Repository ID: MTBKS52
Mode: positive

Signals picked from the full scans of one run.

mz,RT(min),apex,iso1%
540.560,16.19,2.3e1,-
542.574,16.19,1.5e1,-
545.471,16.19,9.1e0,-
703.726,16.19,6.6e0,-
550.529,16.20,3.1e1,-
717.718,16.20,6.1e0,-
374.315,16.20,5.1e0,-
522.508,16.21,2.4e1,-
631.599,16.21,1.9e1,-
539.543,16.21,1.7e1,-
273.174,16.22,2.4e1,-
565.548,16.22,2.1e1,-
102.131,16.23,2.1e1,-
537.529,16.23,1.3e1,-
707.509,16.23,1.0e1,-
124.081,16.23,8.5e0,-
608.610,16.23,3.7e1,-
568.579,16.23,3.2e1,-
628.562,16.23,1.7e1,-
535.498,16.23,1.6e1,-
147.941,16.23,1.2e1,-
684.654,16.23,1.1e1,-
523.508,16.24,2.2e1,-
508.494,16.24,1.9e1,-
142.990,16.24,1.6e1,-
928.264,16.24,1.1e1,-
704.701,16.24,1.1e1,-
642.211,16.25,4.4e1,-
536.520,16.25,2.8e1,-
577.546,16.25,1.7e1,-
560.512,16.25,1.7e1,-
637.151,16.25,1.7e1,-
101.013,16.25,1.0e1,-
582.602,16.26,3.2e1,-
646.625,16.26,2.4e1,-
453.783,16.26,1.8e1,-
605.576,16.26,1.7e1,-
518.342,16.26,1.1e1,-
718.700,16.26,9.1e0,-
552.554,16.27,3.3e1,-
540.551,16.27,3.1e1,-
603.551,16.27,2.0e1,-
320.305,16.27,1.5e1,-
627.557,16.27,1.4e1,-
142.091,16.27,5.1e0,-
549.522,16.29,1.6e1,-
715.188,16.29,1.1e1,-
157.086,16.29,1.1e1,-
620.611,16.30,3.3e1,-
692.703,16.30,1.7e1,-
105.956,16.30,1.5e1,-
229.136,16.30,1.1e1,-
656.612,16.30,7.7e0,-
413.266,16.31,2.2e1,-
607.601,16.31,1.8e1,-
633.591,16.31,1.5e1,-
533.470,16.31,9.1e0,-
562.530,16.32,2.7e1,-
579.567,16.32,2.2e1,-
512.507,16.32,2.1e1,-
570.473,16.32,1.2e1,-
182.193,16.32,2.9e1,-
630.608,16.32,2.1e1,-
589.549,16.32,1.6e1,-
625.641,16.32,1.5e1,-
554.565,16.33,3.0e1,-
662.666,16.33,2.5e1,-
526.431,16.33,8.1e0,-
113.963,16.33,7.1e0,-
102.093,16.34,1.4e1,-
539.543,16.34,1.4e1,-
678.715,16.34,1.1e1,-
137.972,16.34,6.1e0,-
619.615,16.35,1.8e1,-
674.661,16.35,1.6e1,-
100.075,16.35,6.1e0,-
143.960,16.36,3.8e1,-
576.553,16.36,3.3e1,-
596.614,16.36,2.8e1,-
634.624,16.36,2.7e1,-
102.129,16.37,3.4e1,-
610.630,16.37,2.5e1,-
510.508,16.37,1.9e1,-
649.645,16.37,1.5e1,-
487.358,16.37,1.4e1,-
647.622,16.37,1.0e1,-
113.972,16.37,6.1e0,-
505.430,16.37,6.1e0,-
524.513,16.38,2.8e1,-
574.533,16.38,2.5e1,-
413.268,16.38,2.0e1,-
665.654,16.38,9.0e0,-
103.958,16.39,3.3e1,-
604.571,16.39,3.3e1,-
658.632,16.39,1.8e1,-
537.536,16.39,1.6e1,-
617.589,16.39,1.3e1,-
259.156,16.39,1.1e1,-
632.612,16.40,2.9e1,-
646.638,16.40,2.6e1,-
